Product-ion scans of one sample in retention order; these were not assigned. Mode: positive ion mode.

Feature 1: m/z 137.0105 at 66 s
45.967 | 832; 47.012 | 597; 77.015 | 754
90.980 | 738; 97.992 | 3374; 99.009 | 612
106.997 | 10000; 107.082 | 785; 107.994 | 785
111.916 | 769; 114.983 | 754; 116.002 | 5620
116.968 | 691; 134.902 | 754; 134.935 | 597
134.979 | 785

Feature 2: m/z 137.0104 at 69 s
81.913 | 780; 90.980 | 687; 95.914 | 999
97.992 | 7739; 98.991 | 1232; 102.984 | 702
106.998 | 10000; 116.002 | 8145; 116.933 | 889
116.999 | 858; 117.039 | 749; 117.108 | 656
117.939 | 1046; 120.989 | 905; 121.013 | 873
121.041 | 718; 124.975 | 873; 125.006 | 842
128.012 | 749; 133.976 | 733; 134.975 | 1951
135.052 | 873

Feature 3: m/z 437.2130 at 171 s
167.066 | 1096; 168.024 | 1298; 179.171 | 1116
184.991 | 1237; 190.069 | 1096; 203.060 | 1096
219.056 | 1136; 235.070 | 1116; 237.116 | 1683
241.102 | 10000; 242.109 | 2413; 245.086 | 1136
316.124 | 1116; 321.176 | 1217; 329.132 | 1339
335.099 | 1521; 335.153 | 1359; 404.177 | 1501
419.165 | 1096; 435.160 | 3894; 435.198 | 1339
435.236 | 2354

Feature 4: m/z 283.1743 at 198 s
102.010 | 777; 105.064 | 777; 109.122 | 826
130.020 | 793; 137.095 | 777; 178.120 | 892
187.113 | 859; 197.108 | 744; 203.102 | 10000
204.111 | 1488; 211.108 | 892; 212.948 | 810
219.115 | 777; 222.107 | 1008; 223.087 | 728
247.119 | 728; 255.087 | 728; 257.070 | 777
259.119 | 793; 271.061 | 728; 281.134 | 2727
281.197 | 876

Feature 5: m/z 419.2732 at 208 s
149.055 | 1899; 203.071 | 1790; 205.089 | 1550
211.055 | 1484; 218.084 | 2008; 229.074 | 1703
262.119 | 2881; 263.122 | 2379; 285.139 | 1724
287.157 | 1703; 331.124 | 1484; 331.186 | 2095
335.114 | 2925; 341.207 | 2816; 371.178 | 2052
373.056 | 1550; 373.197 | 4127; 375.174 | 1615
385.189 | 1506; 389.192 | 3318; 401.222 | 1768
417.223 | 10000

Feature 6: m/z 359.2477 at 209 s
107.049 | 1791; 109.099 | 1759; 144.077 | 1759
145.094 | 2655; 159.075 | 1914; 177.054 | 1729
180.990 | 1852; 189.121 | 2686; 205.080 | 2130
212.196 | 3334; 213.163 | 2314; 217.116 | 1729
221.126 | 2562; 279.186 | 2007; 301.214 | 1914
321.141 | 1821; 329.164 | 2068; 339.184 | 3889
341.206 | 10000; 342.206 | 3055; 343.225 | 2593
357.201 | 9973

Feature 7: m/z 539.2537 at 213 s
140.062 | 5980; 165.019 | 10000; 165.875 | 6667
181.020 | 5862; 187.068 | 6436; 195.056 | 6092
199.093 | 5287; 206.061 | 5174; 207.062 | 5631
250.139 | 5518; 302.938 | 5287; 306.164 | 6092
311.260 | 5174; 319.172 | 5403; 321.320 | 5749
367.132 | 5287; 370.118 | 5862; 417.157 | 5862
417.349 | 5749; 444.894 | 5749; 449.229 | 7010
528.497 | 5749

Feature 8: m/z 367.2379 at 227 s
137.057 | 1253; 147.110 | 1693; 161.094 | 1213
165.046 | 1547; 179.104 | 1573; 193.081 | 1601
195.095 | 1667; 205.080 | 1707; 207.097 | 9320
208.101 | 1441; 221.112 | 3202; 233.118 | 1253
237.111 | 1680; 240.096 | 3854; 246.122 | 1747
247.126 | 1627; 267.135 | 1294; 325.138 | 2441
331.187 | 1427; 333.202 | 10000; 334.213 | 1733
365.188 | 1561

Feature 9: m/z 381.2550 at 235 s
117.065 | 6500; 133.098 | 10000; 135.117 | 6373
145.989 | 6753; 161.060 | 5875; 162.128 | 5751
171.112 | 8624; 173.096 | 6753; 204.103 | 7001
211.071 | 6252; 222.064 | 6252; 240.247 | 5999
241.102 | 6126; 284.217 | 5751; 309.199 | 5999
315.764 | 7375; 325.210 | 6252; 354.372 | 5875
367.225 | 5875; 379.189 | 8624; 379.223 | 7749
379.255 | 8250

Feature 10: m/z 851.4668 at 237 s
182.111 | 424; 238.113 | 537; 254.051 | 414
290.140 | 414; 315.162 | 471; 390.298 | 414
433.192 | 772; 435.145 | 443; 437.193 | 10000
438.197 | 2769; 438.252 | 424; 439.195 | 1064
447.012 | 452; 453.163 | 621; 462.243 | 452
472.687 | 452; 484.028 | 443; 489.270 | 424
511.279 | 433; 629.274 | 443; 632.894 | 443
682.283 | 433

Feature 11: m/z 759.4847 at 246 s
89.968 | 300; 151.036 | 868; 152.041 | 355
191.067 | 1451; 192.064 | 411; 245.119 | 492
287.158 | 325; 303.116 | 1355; 304.123 | 452
343.144 | 360; 343.176 | 335; 353.142 | 503
355.149 | 401; 389.191 | 1543; 390.197 | 604
390.309 | 305; 391.206 | 10000; 392.208 | 1390
393.220 | 680; 394.222 | 376; 395.168 | 396
408.192 | 452

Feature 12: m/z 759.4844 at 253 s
135.073 | 521; 152.041 | 698; 173.058 | 950
191.067 | 588; 193.081 | 689; 199.065 | 1075
210.903 | 479; 231.095 | 1378; 257.147 | 521
285.101 | 538; 287.160 | 908; 303.119 | 2983
304.124 | 840; 305.139 | 1202; 357.201 | 1328
361.114 | 681; 389.190 | 1227; 390.200 | 1135
391.205 | 10000; 392.213 | 2412; 393.218 | 1689
394.220 | 849

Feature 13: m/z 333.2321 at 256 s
117.066 | 4490; 121.059 | 4747; 137.057 | 3913
155.083 | 3876; 157.099 | 5685; 165.086 | 3730
183.117 | 4203; 193.119 | 4311; 203.145 | 6411
207.135 | 5577; 213.125 | 3838; 219.136 | 5361
241.124 | 4926; 279.172 | 3585; 297.184 | 5797
299.197 | 6809; 301.214 | 6195; 315.193 | 7100
316.201 | 3550; 317.210 | 8220; 318.214 | 6158
331.184 | 10000

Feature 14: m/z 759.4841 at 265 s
97.066 | 807; 145.124 | 807; 168.011 | 870
191.065 | 916; 205.078 | 1366; 214.033 | 823
224.111 | 1025; 227.818 | 854; 263.085 | 1118
287.113 | 1196; 287.151 | 1257; 359.216 | 947
376.243 | 947; 391.160 | 978; 391.206 | 10000
392.207 | 4038; 393.220 | 4814; 394.224 | 1661
395.236 | 823; 403.246 | 1490; 578.763 | 1025
658.924 | 901

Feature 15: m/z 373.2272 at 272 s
150.064 | 2758; 179.069 | 3024; 191.064 | 2593
192.070 | 2226; 219.062 | 10000; 245.070 | 2493
247.094 | 2160; 285.109 | 7308; 286.112 | 2758
287.122 | 5349; 288.130 | 2293; 293.135 | 2060
293.206 | 7244; 294.208 | 3189; 313.089 | 2493
341.203 | 2425; 353.143 | 2790; 357.158 | 2658
357.201 | 2325; 358.210 | 2425; 371.154 | 3389
371.180 | 2958

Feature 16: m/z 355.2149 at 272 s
98.059 | 7164; 107.084 | 6267; 119.085 | 7015
125.930 | 6564; 131.096 | 6718; 147.107 | 7610
151.073 | 6267; 155.083 | 7015; 162.976 | 8056
179.137 | 6415; 189.016 | 6564; 190.017 | 6415
194.244 | 7164; 226.110 | 7313; 265.922 | 7313
301.219 | 8056; 309.166 | 7610; 318.213 | 6564
321.056 | 6718; 346.199 | 6867; 353.173 | 10000
353.232 | 7015

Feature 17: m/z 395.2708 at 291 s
167.092 | 1351; 194.055 | 1525; 207.096 | 1926
235.128 | 10000; 236.133 | 1900; 249.143 | 3951
251.133 | 1400; 266.168 | 1425; 279.133 | 1576
280.962 | 1450; 291.134 | 1375; 307.146 | 2701
317.211 | 2625; 320.297 | 1601; 329.146 | 1375
345.244 | 1375; 359.218 | 1500; 361.233 | 4778
364.427 | 1475; 365.188 | 1475; 392.225 | 1400
393.227 | 3600

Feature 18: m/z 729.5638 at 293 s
134.999 | 758; 135.020 | 1097; 209.077 | 693
224.123 | 726; 325.163 | 806; 329.126 | 710
339.197 | 758; 350.880 | 1032; 358.222 | 726
359.213 | 952; 366.196 | 774; 366.786 | 710
376.243 | 10000; 377.247 | 1742; 413.142 | 790
436.936 | 1194; 467.108 | 710; 616.917 | 742
630.103 | 742; 683.073 | 774; 683.395 | 693
684.358 | 742

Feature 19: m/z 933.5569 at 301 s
478.232 | 10000; 479.235 | 2725; 480.229 | 2798
481.232 | 920

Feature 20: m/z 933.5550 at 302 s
478.232 | 10000; 479.235 | 2769; 480.231 | 2959
481.232 | 652

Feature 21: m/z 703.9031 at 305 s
135.119 | 1017; 139.034 | 1096; 146.882 | 1037
170.066 | 1076; 201.031 | 1017; 211.143 | 998
374.196 | 998; 424.221 | 2368; 425.223 | 1487
432.191 | 1096; 437.203 | 1017; 438.171 | 2954
440.167 | 1252; 456.250 | 1742; 466.675 | 1076
475.222 | 10000; 475.721 | 5596; 476.224 | 7847
476.720 | 3367; 477.220 | 2035; 479.225 | 1057
494.210 | 1076

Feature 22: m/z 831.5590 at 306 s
151.039 | 271; 202.043 | 283; 222.850 | 259
251.109 | 289; 266.968 | 312; 325.163 | 265
364.146 | 283; 376.239 | 389; 376.958 | 301
377.246 | 301; 391.105 | 289; 438.202 | 253
452.242 | 253; 475.218 | 306; 477.053 | 271
478.231 | 10000; 479.233 | 2693; 480.229 | 3977
481.233 | 1149; 483.275 | 259; 496.198 | 259
504.198 | 259

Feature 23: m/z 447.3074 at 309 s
140.134 | 1000; 167.143 | 1619; 207.200 | 982
211.159 | 2291; 229.180 | 1564; 273.256 | 1582
275.325 | 1509; 276.288 | 1255; 291.287 | 1382
306.263 | 1036; 315.334 | 3108; 325.312 | 1055
331.335 | 1345; 333.344 | 1055; 334.140 | 1036
343.336 | 1146; 361.371 | 1036; 377.407 | 1364
401.407 | 10000; 402.406 | 2218; 429.444 | 1472
430.451 | 1091

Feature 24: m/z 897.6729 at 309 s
211.157 | 5825; 225.179 | 1145; 229.175 | 7183
230.178 | 1370; 233.168 | 1111; 247.192 | 2256
257.220 | 1066; 307.293 | 8203; 325.311 | 9785
326.314 | 1167; 331.332 | 1448; 343.330 | 3154
344.342 | 1089; 383.340 | 2705; 478.446 | 9653
479.478 | 3950; 480.483 | 1493; 593.646 | 1100
611.658 | 10000; 612.659 | 3850; 613.665 | 1482
617.682 | 2581

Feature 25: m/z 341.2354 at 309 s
109.109 | 2127; 147.192 | 1830; 149.072 | 1787
149.160 | 1915; 155.179 | 2426; 157.176 | 2384
181.186 | 2212; 207.215 | 2000; 211.154 | 1745
214.214 | 1702; 217.217 | 1915; 229.260 | 1702
263.191 | 2042; 271.288 | 1915; 273.232 | 1745
277.303 | 2340; 307.307 | 1787; 323.339 | 10000
324.268 | 1872; 331.307 | 1787; 332.316 | 2127
339.346 | 4340

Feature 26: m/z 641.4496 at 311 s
119.030 | 323; 152.106 | 334; 206.213 | 759
207.190 | 1625; 229.179 | 759; 247.234 | 470
287.292 | 963; 313.307 | 408; 315.333 | 810
316.336 | 866; 331.291 | 351; 331.331 | 861
332.336 | 391; 333.350 | 10000; 334.353 | 1528
337.324 | 685; 339.310 | 764; 354.316 | 351
355.342 | 1517; 357.366 | 453; 376.418 | 345
377.432 | 402

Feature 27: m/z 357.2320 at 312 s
121.155 | 819; 150.130 | 683; 190.180 | 1076
216.205 | 610; 229.177 | 1478; 229.220 | 4956
230.222 | 1108; 270.278 | 10000; 271.282 | 2666
272.281 | 651; 273.225 | 570; 279.327 | 610
287.290 | 1068; 302.280 | 586; 309.282 | 1357
311.302 | 1252; 337.325 | 1591; 337.408 | 570
339.315 | 1085; 341.358 | 554; 355.342 | 2876
355.432 | 1654

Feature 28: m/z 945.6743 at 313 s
211.157 | 5005; 223.159 | 2915; 229.177 | 2639
251.203 | 2615; 259.203 | 1656; 269.225 | 2229
291.253 | 5229; 307.292 | 2566; 309.271 | 3313
325.308 | 2229; 331.303 | 10000; 343.337 | 1719
349.321 | 7373; 351.321 | 2030; 355.341 | 1693
367.342 | 2776; 423.391 | 1880; 503.492 | 1918
617.647 | 1805; 635.661 | 3401; 641.655 | 1968
663.681 | 2703

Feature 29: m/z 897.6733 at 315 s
211.155 | 4629; 212.160 | 1051; 215.147 | 987
229.174 | 3999; 230.179 | 1000; 247.195 | 1512
307.293 | 10000; 308.298 | 1871; 325.311 | 6553
343.329 | 4512; 344.341 | 1230; 383.345 | 2449
478.446 | 9346; 479.478 | 4897; 480.466 | 1166
497.494 | 987; 575.614 | 2000; 610.647 | 1000
611.657 | 4602; 612.662 | 2000; 613.659 | 1205
617.670 | 1346

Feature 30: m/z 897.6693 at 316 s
200.214 | 895; 211.109 | 3596; 229.123 | 3374
245.114 | 806; 259.158 | 806; 307.222 | 2239
325.239 | 2194; 326.246 | 1000; 343.252 | 2404
365.235 | 791; 383.255 | 1956; 423.258 | 1164
425.049 | 895; 450.385 | 1060; 478.336 | 10000
479.364 | 881; 480.335 | 1268; 480.384 | 1537
575.482 | 1075; 611.515 | 2179; 612.519 | 806
617.559 | 1179

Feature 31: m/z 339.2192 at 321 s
57.033 | 4719; 93.069 | 4073; 132.090 | 4719
151.002 | 3887; 157.101 | 4536; 162.975 | 4905
164.123 | 4719; 164.141 | 4259; 169.009 | 4814
199.997 | 4814; 210.017 | 4719; 222.149 | 3982
229.118 | 7314; 230.135 | 4442; 239.806 | 4164
249.076 | 4259; 289.104 | 4719; 301.225 | 4073
316.128 | 4259; 323.196 | 10000; 331.138 | 3887
337.253 | 8423

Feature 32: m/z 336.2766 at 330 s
104.999 | 829; 129.079 | 861; 138.050 | 782
160.122 | 986; 161.123 | 782; 163.115 | 767
177.115 | 782; 180.097 | 1299; 193.097 | 814
206.113 | 10000; 207.114 | 2566; 208.099 | 1190
210.767 | 814; 257.189 | 829; 274.210 | 814
275.191 | 1143; 278.206 | 939; 295.282 | 908
316.199 | 986; 317.206 | 1033; 318.232 | 2222
334.238 | 955

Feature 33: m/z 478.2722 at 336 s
166.999 | 6860; 187.032 | 6860; 195.021 | 6144
206.109 | 6144; 219.139 | 6287; 224.991 | 6430
229.100 | 7146; 229.968 | 6287; 249.192 | 6144
255.124 | 6144; 262.115 | 6144; 270.099 | 6144
275.146 | 6287; 293.202 | 6287; 335.181 | 6144
335.221 | 7146; 341.205 | 10000; 357.168 | 6717
363.197 | 6430; 386.215 | 6573; 423.204 | 6717
452.224 | 7432

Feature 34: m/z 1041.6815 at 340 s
179.037 | 961; 205.048 | 724; 209.045 | 995
213.036 | 713; 227.059 | 848; 235.060 | 1583
239.059 | 1018; 275.094 | 781; 293.105 | 803
355.157 | 7793; 356.153 | 1753; 357.157 | 916
361.174 | 984; 373.166 | 10000; 374.168 | 1323
375.175 | 984; 379.182 | 1222; 391.180 | 814
671.361 | 724; 672.378 | 735; 689.365 | 984
689.378 | 939

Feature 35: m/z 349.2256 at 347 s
117.071 | 5065; 131.083 | 6887; 147.078 | 6627
147.111 | 7533; 163.115 | 5846; 209.123 | 6236
211.149 | 7012; 222.110 | 7402; 238.869 | 5325
264.890 | 6106; 285.180 | 5716; 291.120 | 5586
303.228 | 5846; 306.275 | 5846; 313.261 | 7402
313.927 | 5716; 323.191 | 5716; 326.974 | 5456
330.243 | 5195; 331.246 | 6627; 335.851 | 5846
347.249 | 10000

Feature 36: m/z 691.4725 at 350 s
151.036 | 1230; 155.000 | 710; 163.112 | 732
173.022 | 901; 175.031 | 838; 191.065 | 1835
228.106 | 1135; 231.095 | 901; 254.162 | 912
271.124 | 859; 275.113 | 764; 313.180 | 838
335.211 | 742; 339.190 | 2386; 345.129 | 657
355.146 | 923; 357.201 | 10000; 358.205 | 2301
359.209 | 1506; 375.213 | 817; 379.183 | 1855
380.181 | 721

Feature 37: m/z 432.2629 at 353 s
115.075 | 2510; 125.095 | 3630; 182.829 | 2239
203.849 | 2239; 206.124 | 6412; 222.107 | 2316
228.108 | 3088; 247.128 | 3591; 251.175 | 2549
303.183 | 2743; 317.208 | 3475; 318.209 | 2588
323.184 | 2278; 329.166 | 2819; 335.217 | 10000
336.220 | 2897; 339.190 | 3167; 357.203 | 3860
365.206 | 2743; 381.309 | 3167; 429.259 | 4402
430.257 | 2779

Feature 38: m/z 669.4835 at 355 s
151.035 | 1251; 152.033 | 949; 191.066 | 1472
213.133 | 867; 230.122 | 880; 247.129 | 2532
257.773 | 867; 269.112 | 1514; 271.129 | 1059
272.131 | 1004; 317.202 | 2104; 318.217 | 880
335.218 | 7109; 336.214 | 908; 339.190 | 1912
340.191 | 1251; 351.180 | 894; 357.202 | 10000
358.208 | 2725; 359.215 | 3838; 360.220 | 1554
369.186 | 1018

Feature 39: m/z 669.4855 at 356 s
151.034 | 1016; 191.062 | 897; 193.077 | 930
207.100 | 854; 229.078 | 1005; 247.128 | 1968
257.108 | 1005; 317.204 | 2021; 318.210 | 919
335.218 | 2725; 336.217 | 1027; 337.215 | 833
339.185 | 1113; 340.190 | 897; 341.171 | 735
341.210 | 811; 351.190 | 844; 355.158 | 1340
357.201 | 10000; 358.205 | 1687; 359.213 | 3308
360.193 | 800

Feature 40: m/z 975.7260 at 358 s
211.061 | 4053; 223.060 | 3276; 224.074 | 1553
229.072 | 2405; 241.069 | 3997; 247.083 | 2480
315.167 | 1628; 333.170 | 9204; 334.175 | 2615
349.165 | 1742; 351.182 | 10000; 352.182 | 1895
357.197 | 3921; 369.192 | 3618; 505.279 | 1818
506.285 | 2727; 517.284 | 1818; 545.305 | 1704
627.389 | 2026; 645.406 | 4016; 646.411 | 1686
663.401 | 4033

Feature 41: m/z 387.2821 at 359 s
119.082 | 3097; 185.080 | 3097; 205.112 | 4365
215.129 | 3520; 229.123 | 3590; 230.134 | 2957
235.164 | 3239; 241.141 | 3590; 252.188 | 2957
256.138 | 2957; 265.755 | 3378; 270.841 | 3660
274.067 | 3169; 293.174 | 4083; 295.332 | 3027
305.189 | 3308; 309.205 | 3660; 341.208 | 3308
359.228 | 3872; 369.183 | 6266; 385.178 | 3308
385.232 | 10000

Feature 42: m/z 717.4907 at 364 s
156.849 | 1086; 159.118 | 1121; 205.118 | 981
211.067 | 3083; 247.088 | 928; 251.099 | 1647
269.112 | 1594; 281.106 | 1401; 293.112 | 1821
359.210 | 2207; 363.186 | 3064; 364.195 | 1383
365.192 | 1086; 376.173 | 911; 379.181 | 1121
381.199 | 10000; 382.202 | 1366; 383.212 | 1664
383.243 | 1313; 423.170 | 999; 423.264 | 928
457.190 | 1051

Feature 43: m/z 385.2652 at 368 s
107.049 | 4358; 131.087 | 4275; 149.102 | 4786
167.140 | 4873; 173.101 | 4529; 192.859 | 4616
193.044 | 4358; 197.883 | 5043; 257.147 | 4616
274.133 | 4786; 279.874 | 4529; 295.227 | 5812
297.147 | 8208; 313.158 | 4616; 318.681 | 5127
325.184 | 4529; 329.169 | 4786; 335.716 | 5214
337.194 | 4957; 340.232 | 4275; 365.154 | 4616
383.218 | 10000

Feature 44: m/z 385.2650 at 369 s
149.056 | 2215; 171.114 | 1772; 175.071 | 2594
188.161 | 1740; 201.155 | 1708; 208.016 | 1866
215.098 | 2088; 218.088 | 1645; 221.132 | 1708
256.135 | 4682; 267.126 | 1645; 295.170 | 1645
297.079 | 1898; 297.146 | 6958; 298.151 | 2437
337.180 | 2753; 365.151 | 2309; 365.200 | 2245
380.074 | 1708; 381.748 | 1962; 383.219 | 10000
383.319 | 2372

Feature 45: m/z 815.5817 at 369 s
153.899 | 8573; 173.090 | 7620; 211.140 | 7146
218.915 | 7146; 221.102 | 8413; 243.074 | 7300
293.120 | 7460; 304.119 | 7939; 319.221 | 6826
328.931 | 6826; 363.185 | 7460; 365.738 | 7779
385.245 | 6986; 400.799 | 6826; 401.257 | 8253
414.247 | 7300; 419.197 | 8892; 419.249 | 7146
420.234 | 10000; 429.256 | 6826; 481.101 | 7300
500.720 | 8253

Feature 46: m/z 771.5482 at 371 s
133.063 | 6668; 191.074 | 8751; 217.008 | 6668
221.037 | 8053; 243.130 | 7361; 279.086 | 7220
287.896 | 6528; 297.093 | 6387; 302.881 | 6252
321.986 | 6944; 353.161 | 6252; 360.249 | 9724
366.205 | 7085; 383.138 | 6528; 405.273 | 10000
423.244 | 6387; 434.326 | 6944; 435.224 | 6528
464.157 | 7777; 638.172 | 7220; 677.408 | 6387
739.505 | 7085

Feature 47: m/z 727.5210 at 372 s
139.029 | 4699; 175.118 | 5101; 176.086 | 5000
206.106 | 5101; 215.057 | 5997; 220.106 | 4699
281.178 | 5299; 283.161 | 5198; 319.150 | 4798
331.185 | 5699; 343.211 | 5501; 347.110 | 4798
357.164 | 5000; 360.240 | 10000; 361.243 | 8699
362.268 | 7100; 381.201 | 5101; 388.253 | 5501
391.265 | 5000; 395.244 | 7100; 401.230 | 6898
433.179 | 4699

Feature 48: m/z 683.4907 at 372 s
130.029 | 2808; 147.077 | 2866; 159.121 | 3159
163.102 | 2808; 201.046 | 2808; 229.069 | 2866
252.034 | 3159; 279.073 | 3101; 283.177 | 2866
297.138 | 2866; 304.168 | 2808; 337.195 | 2866
349.291 | 3568; 357.187 | 3277; 359.208 | 4271
360.247 | 10000; 361.247 | 5440; 379.152 | 2925
385.229 | 3218; 503.334 | 3626; 569.088 | 2984
678.570 | 3277

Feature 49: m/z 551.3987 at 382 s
134.976 | 5445; 138.006 | 6581; 149.093 | 5571
155.068 | 6959; 166.995 | 5571; 193.155 | 5445
227.086 | 5316; 231.093 | 6076; 251.129 | 7722
258.109 | 6202; 283.111 | 5571; 331.979 | 6076
338.208 | 5950; 358.185 | 10000; 375.218 | 5571
385.243 | 7086; 408.062 | 6076; 465.242 | 5950
479.267 | 5571; 504.158 | 5823; 513.244 | 5823
536.250 | 5823

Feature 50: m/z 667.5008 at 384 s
191.064 | 3391; 209.081 | 2942; 221.079 | 1539
235.064 | 1384; 239.093 | 5586; 257.102 | 8701
258.111 | 1281; 275.115 | 4153; 285.137 | 1558
323.187 | 1349; 335.186 | 5830; 336.191 | 1349
353.200 | 10000; 354.201 | 1920; 357.173 | 2854
359.217 | 2422; 371.208 | 2837; 375.187 | 4309
393.201 | 1488; 439.237 | 1730; 535.332 | 3391
557.316 | 2491

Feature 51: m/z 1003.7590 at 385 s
195.031 | 2751; 235.055 | 1461; 239.094 | 2520
245.107 | 1416; 257.105 | 1887; 269.104 | 1497
335.188 | 2922; 339.162 | 2301; 341.205 | 1473
353.197 | 4407; 357.170 | 10000; 358.172 | 3071
363.184 | 1312; 371.211 | 2405; 375.181 | 4995
377.195 | 1231; 381.201 | 1807; 557.316 | 4155
653.401 | 2186; 667.443 | 2544; 671.415 | 3003
689.440 | 1427

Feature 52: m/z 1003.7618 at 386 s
213.040 | 2859; 239.092 | 4731; 257.103 | 4382
275.116 | 1840; 277.109 | 2124; 283.123 | 1588
335.188 | 3645; 339.161 | 1705; 340.165 | 1990
353.198 | 4414; 357.171 | 10000; 358.172 | 1973
359.178 | 1755; 371.213 | 1672; 375.180 | 5449
376.185 | 1840; 535.336 | 1505; 557.312 | 1923
558.324 | 2140; 667.446 | 1940; 673.456 | 2207
695.443 | 3176

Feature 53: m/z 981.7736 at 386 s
239.093 | 4824; 240.095 | 2032; 245.106 | 1122
257.103 | 8506; 275.114 | 2830; 285.096 | 1122
335.186 | 8115; 336.189 | 1172; 341.206 | 1945
353.197 | 9512; 354.201 | 3391; 359.213 | 3816
369.189 | 1085; 371.205 | 5151; 372.205 | 1384
399.246 | 1160; 439.235 | 3877; 535.329 | 3840
667.444 | 10000; 668.445 | 6333; 669.455 | 2456
673.466 | 3179

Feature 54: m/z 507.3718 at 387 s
123.088 | 3657; 135.087 | 3902; 155.062 | 4471
173.004 | 4226; 189.123 | 3657; 193.083 | 4064
215.087 | 3902; 231.047 | 4554; 236.981 | 4226
239.090 | 6098; 243.121 | 3821; 256.136 | 4064
275.117 | 4471; 287.134 | 3821; 305.253 | 3740
321.216 | 3821; 331.256 | 3902; 359.203 | 5936
380.268 | 3983; 493.394 | 3902; 504.251 | 10000
505.254 | 3902

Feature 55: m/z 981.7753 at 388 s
239.091 | 9185; 257.105 | 9419; 275.114 | 3992
335.187 | 4961; 337.211 | 1705; 341.200 | 1666
353.195 | 9204; 354.201 | 3062; 355.206 | 1860
359.209 | 2673; 360.214 | 1705; 369.191 | 2170
371.208 | 5405; 439.236 | 2461; 440.252 | 1725
535.327 | 5854; 536.332 | 1744; 553.336 | 1666
667.441 | 10000; 668.452 | 5195; 669.440 | 1821
673.464 | 2170

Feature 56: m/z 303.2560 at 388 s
105.068 | 3318; 117.066 | 7057; 128.058 | 4066
129.068 | 4066; 131.080 | 10000; 132.083 | 3692
145.098 | 5796; 157.094 | 3692; 169.099 | 3365
181.116 | 3506; 183.114 | 4394; 187.141 | 3692
201.128 | 5517; 211.148 | 4115; 229.189 | 4066
233.160 | 3785; 247.164 | 3925; 267.209 | 4022
283.201 | 4580; 285.219 | 7619; 301.140 | 5655
301.211 | 5517

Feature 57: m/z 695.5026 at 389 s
213.057 | 1020; 231.102 | 2009; 232.135 | 2072
235.132 | 1329; 257.108 | 1329; 271.127 | 2164
273.144 | 1793; 334.270 | 1005; 341.203 | 3477
357.201 | 1205; 359.217 | 10000; 360.220 | 3230
361.229 | 6431; 362.238 | 3059; 363.185 | 1592
365.201 | 1469; 375.176 | 1963; 381.196 | 2581
383.212 | 1761; 385.229 | 2380; 477.219 | 1329
693.470 | 2566

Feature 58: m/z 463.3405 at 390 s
110.072 | 5282; 147.116 | 6182; 148.898 | 5171
150.061 | 5397; 167.084 | 5397; 181.116 | 5508
211.065 | 7756; 235.134 | 5282; 249.801 | 4834
257.092 | 5171; 259.087 | 5397; 261.081 | 6519
263.114 | 4721; 270.118 | 6182; 301.204 | 5060
319.231 | 5397; 337.220 | 10000; 357.170 | 6071
366.191 | 4834; 375.176 | 7530; 377.055 | 4834
419.171 | 4834

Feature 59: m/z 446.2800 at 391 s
112.990 | 1795; 133.102 | 1455; 145.095 | 1795
155.079 | 1641; 155.109 | 1610; 172.115 | 1424
173.095 | 1424; 176.112 | 1394; 206.129 | 1827
211.064 | 1641; 214.080 | 1548; 229.075 | 1919
239.047 | 1394; 254.174 | 1610; 277.236 | 1641
337.231 | 10000; 338.233 | 2663; 344.208 | 1394
357.170 | 2137; 377.192 | 1889; 383.193 | 1394
444.334 | 2105

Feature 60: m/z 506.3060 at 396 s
61.003 | 8043; 95.088 | 9022; 171.059 | 7647
173.083 | 8432; 190.055 | 7647; 207.133 | 8626
245.040 | 8043; 267.142 | 8043; 285.766 | 10000
314.103 | 8043; 337.233 | 9612; 350.146 | 8626
353.231 | 8237; 375.186 | 8043; 393.162 | 8626
399.191 | 9417; 399.689 | 10000; 413.134 | 9612
450.250 | 8043; 467.332 | 9216; 469.320 | 7842
470.280 | 8626

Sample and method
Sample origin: Cyanobacteria
Instrument: maXis
Preparation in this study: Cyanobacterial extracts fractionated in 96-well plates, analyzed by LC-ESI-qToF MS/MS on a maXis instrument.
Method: LC-ESI-qToF MS/MS, maXis
Data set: Cyanobacteria
